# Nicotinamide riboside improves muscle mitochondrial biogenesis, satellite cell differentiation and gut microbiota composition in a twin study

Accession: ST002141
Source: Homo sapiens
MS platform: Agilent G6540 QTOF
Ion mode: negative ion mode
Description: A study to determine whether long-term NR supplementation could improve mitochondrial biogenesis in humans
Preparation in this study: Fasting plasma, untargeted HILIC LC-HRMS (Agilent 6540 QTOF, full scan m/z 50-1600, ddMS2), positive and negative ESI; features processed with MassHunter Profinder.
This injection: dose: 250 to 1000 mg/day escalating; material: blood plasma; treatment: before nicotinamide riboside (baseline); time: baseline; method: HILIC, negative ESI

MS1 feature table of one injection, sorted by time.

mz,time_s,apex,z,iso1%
711.002,439,1.1e3,-,-
488.995,439,1.1e3,-,-
332.997,439,1.1e3,-,-
378.998,439,1.1e3,-,-
284.994,439,1.0e3,-,-
714.998,439,1.0e3,-,-
534.997,439,1.0e3,-,-
386.991,440,1.3e3,-,-
500.994,440,1.1e3,-,-
669.004,440,1.0e3,-,-
587.001,440,1.0e3,-,-
380.994,440,1.0e3,-,-
348.996,441,1.0e3,-,-
314.991,441,1.3e3,-,-
538.993,441,1.2e3,-,-
744.996,441,1.1e3,-,-
484.994,441,1.1e3,-,-
640.995,441,1.0e3,-,-
408.996,442,1.4e3,-,-
521.000,442,1.2e3,-,-
516.993,442,1.1e3,-,-
244.986,442,1.2e3,-,-
530.995,442,1.1e3,-,-
416.996,443,1.2e3,-,-
252.990,443,1.2e3,-,-
624.997,443,1.1e3,-,-
504.999,443,1.0e3,-,-
456.994,444,1.2e3,-,-
362.994,444,1.1e3,-,-
391.000,444,1.6e3,-,-
548.998,444,1.1e3,-,-
306.996,444,1.1e3,-,-
230.988,445,1.2e3,-,-
338.995,445,1.1e3,-,-
508.991,445,1.1e3,-,-
384.991,445,1.0e3,-,-
478.996,445,1.0e3,-,-
374.990,446,1.4e3,-,-
286.988,446,1.0e3,-,-
372.996,446,1.0e3,-,-
538.996,447,1.2e3,-,-
268.990,447,1.3e3,-,-
490.999,447,1.2e3,-,-
446.991,447,1.2e3,-,-
434.995,447,1.2e3,-,-
448.996,447,1.1e3,-,-
420.997,447,1.1e3,-,-
544.999,447,1.0e3,-,-
350.993,448,1.3e3,-,-
400.994,448,1.3e3,-,-
470.995,448,1.2e3,-,-
450.991,449,1.3e3,-,-
480.993,449,1.2e3,-,-
578.996,449,1.0e3,-,-
522.996,450,1.2e3,-,-
746.999,450,1.0e3,-,-
620.999,450,1.0e3,-,-
517.001,450,1.2e3,-,-
370.994,450,1.2e3,-,-
527.000,450,1.2e3,-,-
336.990,450,1.1e3,-,-
530.997,450,1.1e3,-,-
580.999,450,1.0e3,-,-
354.993,451,1.7e3,-,-
374.987,451,1.5e3,-,-
564.997,451,1.3e3,-,-
486.999,451,1.2e3,-,-
488.992,451,1.0e3,-,-
268.986,452,1.3e3,-,-
468.992,452,1.2e3,-,-
572.995,452,1.1e3,-,-
482.995,452,1.2e3,-,-
732.999,452,1.0e3,-,-
506.990,452,1.0e3,-,-
246.960,453,1.3e3,-,-
300.992,453,1.2e3,-,-
132.868,453,1.1e3,-,-
400.994,454,1.2e3,-,-
594.997,454,1.0e3,-,-
456.994,455,1.2e3,-,-
160.842,455,1.2e3,-,-
488.999,456,1.1e3,-,-
422.995,456,1.1e3,-,-
497.000,456,1.1e3,-,-
250.995,457,1.0e3,-,-
474.996,458,1.1e3,-,-
582.999,458,1.1e3,-,-
505.003,458,1.1e3,-,-
518.994,458,1.0e3,-,-
372.998,458,1.0e3,-,-
256.989,458,1.2e3,-,-
554.997,458,1.1e3,-,-
368.989,459,1.6e3,-,-
318.988,459,1.2e3,-,-
338.998,459,1.1e3,-,-
382.998,459,1.1e3,-,-
402.994,459,1.1e3,-,-
424.992,459,1.1e3,-,-
517.000,459,1.0e3,-,-
695.006,460,1.6e3,1,30
350.992,460,1.5e3,-,-
472.994,460,1.3e3,-,-
468.992,460,1.2e3,-,-
296.996,460,1.1e3,-,-
701.003,460,1.1e3,-,-
482.986,460,1.1e3,-,-
436.991,460,1.1e3,-,-
384.992,460,1.2e3,-,-
633.006,460,1.1e3,-,-
392.991,461,1.2e3,-,-
490.993,461,1.2e3,-,-
259.002,461,1.1e3,-,-
562.993,461,1.1e3,-,-
671.003,461,1.0e3,-,-
344.988,462,1.4e3,-,-
609.000,462,1.1e3,-,-
370.991,462,1.0e3,-,-
330.989,462,1.0e3,-,-
318.991,463,1.3e3,-,-
406.993,463,1.2e3,-,-
398.992,463,1.1e3,-,-
492.997,463,1.1e3,-,-
482.996,463,1.1e3,-,-
268.989,463,1.0e3,-,-
294.986,463,1.2e3,-,-
500.995,463,1.1e3,-,-
226.991,464,1.2e3,-,-
679.001,464,1.2e3,-,-
346.998,464,1.2e3,-,-
418.996,464,1.3e3,-,-
400.992,465,1.4e3,-,-
488.993,465,1.0e3,-,-
532.994,466,1.1e3,-,-
650.994,466,1.1e3,-,-
352.991,466,1.0e3,-,-
645.000,466,1.0e3,-,-
262.993,466,1.0e3,-,-
324.994,467,1.1e3,-,-
304.994,467,1.1e3,-,-
659.001,467,1.0e3,-,-
534.999,469,1.1e3,-,-
336.992,469,1.0e3,-,-
274.991,469,1.2e3,-,-
420.993,469,1.1e3,-,-
306.997,470,1.2e3,-,-
314.989,470,1.2e3,-,-
584.994,470,1.2e3,-,-
610.996,470,1.0e3,-,-
322.994,470,1.0e3,-,-
268.987,471,1.4e3,-,-
458.992,471,1.3e3,-,-
392.988,471,1.2e3,-,-
276.994,471,1.3e3,-,-
450.993,471,1.2e3,-,-
484.994,471,1.1e3,-,-
386.994,471,1.1e3,-,-
342.990,471,1.1e3,-,-
476.991,471,1.1e3,-,-
549.003,471,1.0e3,-,-
333.000,471,1.0e3,-,-
488.992,471,1.0e3,-,-
390.997,472,1.5e3,-,-
490.995,472,1.3e3,-,-
504.999,472,1.2e3,-,-
572.996,472,1.1e3,-,-
418.991,472,1.1e3,-,-
380.993,472,1.1e3,-,-
374.991,472,1.5e3,-,-
508.994,472,1.1e3,-,-
602.989,472,1.0e3,-,-
280.989,473,1.4e3,-,-
440.997,473,1.3e3,-,-
422.999,473,1.3e3,-,-
424.988,473,1.2e3,-,-
350.996,473,1.1e3,-,-
394.994,473,1.1e3,-,-
434.994,474,1.3e3,-,-
472.999,474,1.2e3,-,-
690.999,474,1.1e3,-,-
414.994,475,1.0e3,-,-
426.991,475,1.0e3,-,-
314.872,475,1.3e3,-,-
368.986,475,1.2e3,-,-
268.989,475,1.1e3,-,-
420.993,476,1.0e3,-,-
462.995,476,1.0e3,-,-
278.995,477,1.2e3,-,-
384.993,477,1.2e3,-,-
458.987,477,1.1e3,-,-
558.993,477,1.0e3,-,-
492.988,477,1.0e3,-,-
226.993,478,1.2e3,-,-
318.988,478,1.2e3,-,-
532.996,478,1.1e3,-,-
382.997,478,1.1e3,-,-
302.991,478,1.1e3,-,-
540.997,478,1.1e3,-,-
410.991,478,1.0e3,-,-
506.996,478,1.0e3,-,-
244.988,478,1.6e3,-,-
322.994,478,1.1e3,-,-
372.996,478,1.0e3,-,-
390.997,479,1.5e3,-,-
492.997,479,1.2e3,-,-
502.992,479,1.0e3,-,-
452.994,480,1.2e3,-,-
491.000,480,1.2e3,-,-
344.984,480,1.1e3,-,-
394.994,480,1.1e3,-,-
398.995,480,1.1e3,-,-
582.994,480,1.0e3,-,-
456.994,480,1.3e3,-,-
486.995,480,1.1e3,-,-
342.988,480,1.1e3,-,-
590.999,480,1.1e3,-,-
580.994,480,1.1e3,-,-
474.990,480,1.0e3,-,-
518.996,480,1.0e3,-,-
402.994,480,1.0e3,-,-
689.004,480,1.0e3,-,-
344.991,481,1.2e3,-,-
548.995,481,1.2e3,-,-
300.995,481,1.2e3,-,-
415.000,481,1.2e3,-,-
537.001,481,1.1e3,-,-
531.002,481,1.1e3,-,-
468.996,482,1.0e3,-,-
262.995,482,1.0e3,-,-
597.006,482,1.0e3,-,-
552.995,482,1.2e3,-,-
438.995,482,1.1e3,-,-
500.992,482,1.1e3,-,-
394.987,482,1.0e3,-,-
470.993,483,1.2e3,-,-
428.993,483,1.1e3,-,-
324.992,483,1.1e3,-,-
334.993,483,1.1e3,-,-
607.002,483,1.0e3,-,-
386.988,484,1.1e3,-,-
296.998,484,1.0e3,-,-
134.865,486,1.0e3,-,-
668.791,486,1.3e3,-,-
372.904,487,1.2e3,-,-
564.828,487,1.1e3,-,-
256.987,488,1.0e3,-,-
324.996,489,1.1e3,-,-
318.983,490,1.3e3,-,-
386.993,490,1.0e3,-,-
160.842,493,1.3e3,-,-
486.992,493,1.1e3,-,-
328.990,494,1.2e3,-,-
454.995,494,1.1e3,-,-
322.996,494,1.0e3,-,-
450.996,494,1.2e3,-,-
316.993,494,1.1e3,-,-
356.991,495,1.2e3,-,-
338.995,496,1.2e3,-,-
368.989,496,1.2e3,-,-
400.992,496,1.2e3,-,-
300.992,496,1.2e3,-,-
294.984,497,1.2e3,-,-
520.993,497,1.0e3,-,-
342.989,499,1.1e3,-,-
474.990,499,1.1e3,-,-
488.994,499,1.0e3,-,-
540.996,499,1.0e3,-,-
344.990,499,1.0e3,-,-
505.006,499,1.0e3,-,-
388.997,500,1.1e3,-,-
572.997,500,1.1e3,-,-
314.993,500,1.0e3,-,-
503.000,500,1.0e3,-,-
162.839,501,1.3e3,-,-
356.995,501,1.2e3,-,-
386.993,501,1.2e3,-,-
468.993,501,1.1e3,-,-
456.991,501,1.0e3,-,-
566.996,502,1.1e3,-,-
244.989,502,1.5e3,-,-
514.997,502,1.2e3,-,-
647.007,502,1.0e3,-,-
226.992,503,1.4e3,-,-
390.997,503,1.1e3,-,-
322.994,503,1.0e3,-,-
438.991,504,1.0e3,-,-
600.997,504,1.0e3,-,-
358.995,504,1.4e3,-,-
332.999,504,1.1e3,-,-
466.994,504,1.1e3,-,-
318.991,505,1.1e3,-,-
306.994,505,1.2e3,-,-
484.997,506,1.0e3,-,-
458.992,507,1.2e3,-,-
416.997,507,1.1e3,-,-
344.985,507,1.0e3,-,-
348.995,507,1.1e3,-,-
456.991,507,1.0e3,-,-
374.991,508,1.5e3,-,-
324.991,508,1.4e3,-,-
575.000,508,1.1e3,-,-
505.001,508,1.1e3,-,-
733.006,508,1.1e3,-,-
750.999,508,1.0e3,-,-
432.995,508,1.4e3,-,-
318.986,508,1.3e3,-,-
388.995,509,1.1e3,-,-
436.993,509,1.1e3,-,-
230.987,510,1.3e3,-,-
424.996,510,1.0e3,-,-
276.993,510,1.3e3,-,-
334.988,510,1.0e3,-,-
340.996,510,1.0e3,-,-
268.987,511,1.4e3,-,-
470.995,511,1.3e3,-,-
352.991,511,1.1e3,-,-
338.999,511,1.0e3,-,-
368.993,511,1.0e3,-,-
350.990,511,1.4e3,-,-
480.997,512,1.2e3,-,-
627.000,512,1.1e3,-,-
294.988,513,1.0e3,-,-
402.995,513,1.0e3,-,-
420.995,513,1.0e3,-,-
562.998,514,1.1e3,-,-
466.992,515,1.5e3,-,-
341.001,515,1.2e3,-,-
296.996,515,1.1e3,-,-
244.987,515,1.0e3,-,-
438.995,516,1.1e3,-,-
486.993,516,1.0e3,-,-
374.988,517,1.2e3,-,-
352.992,517,1.0e3,-,-
523.000,517,1.0e3,-,-
500.993,518,1.1e3,-,-
662.996,518,1.1e3,-,-
422.997,518,1.2e3,-,-
336.992,518,1.1e3,-,-
376.992,519,1.3e3,-,-
472.997,519,1.2e3,-,-
358.992,519,1.3e3,-,-
468.993,519,1.1e3,-,-
288.997,519,1.0e3,-,-
244.989,520,1.1e3,-,-
318.992,520,1.0e3,-,-
454.994,521,1.1e3,-,-
625.000,521,1.0e3,-,-
540.995,521,1.0e3,-,-
436.995,521,1.0e3,-,-
392.990,521,1.0e3,-,-
478.996,521,1.1e3,-,-
586.997,521,1.1e3,-,-
384.991,521,1.0e3,-,-
464.997,522,1.2e3,-,-
424.992,522,1.1e3,-,-
294.983,522,1.3e3,-,-
514.995,522,1.2e3,-,-
416.996,522,1.2e3,-,-
444.993,523,1.1e3,-,-
368.989,524,1.3e3,-,-
240.994,524,1.1e3,-,-
256.986,524,1.1e3,-,-
530.997,524,1.0e3,-,-
704.993,525,1.1e3,-,-
508.990,526,1.1e3,-,-
584.997,526,1.0e3,-,-
318.986,526,1.3e3,-,-
244.987,527,1.3e3,-,-
580.999,527,1.1e3,-,-
1033.989,527,1.4e3,1,44
372.997,527,1.0e3,-,-
434.995,529,1.4e3,-,-
474.992,529,1.1e3,-,-
454.999,529,1.0e3,-,-
344.989,529,1.1e3,-,-
386.992,530,1.1e3,-,-
528.991,530,1.0e3,-,-
338.994,530,1.2e3,-,-
274.990,530,1.1e3,-,-
488.995,531,1.4e3,-,-
615.001,531,1.1e3,-,-
512.996,531,1.1e3,-,-
637.000,532,1.1e3,-,-
300.994,532,1.5e3,-,-
306.999,533,1.1e3,-,-
374.992,533,1.3e3,-,-
549.000,533,1.1e3,-,-
286.993,533,1.1e3,-,-
388.998,533,1.0e3,-,-
600.997,534,1.0e3,-,-
614.993,535,1.0e3,-,-
582.997,535,1.0e3,-,-
356.990,535,1.3e3,-,-
450.991,535,1.1e3,-,-
420.995,535,1.0e3,-,-
456.992,535,1.0e3,-,-
390.997,536,1.3e3,-,-
341.001,536,1.1e3,-,-
356.994,537,1.2e3,-,-
400.992,537,1.1e3,-,-
504.996,537,1.0e3,-,-
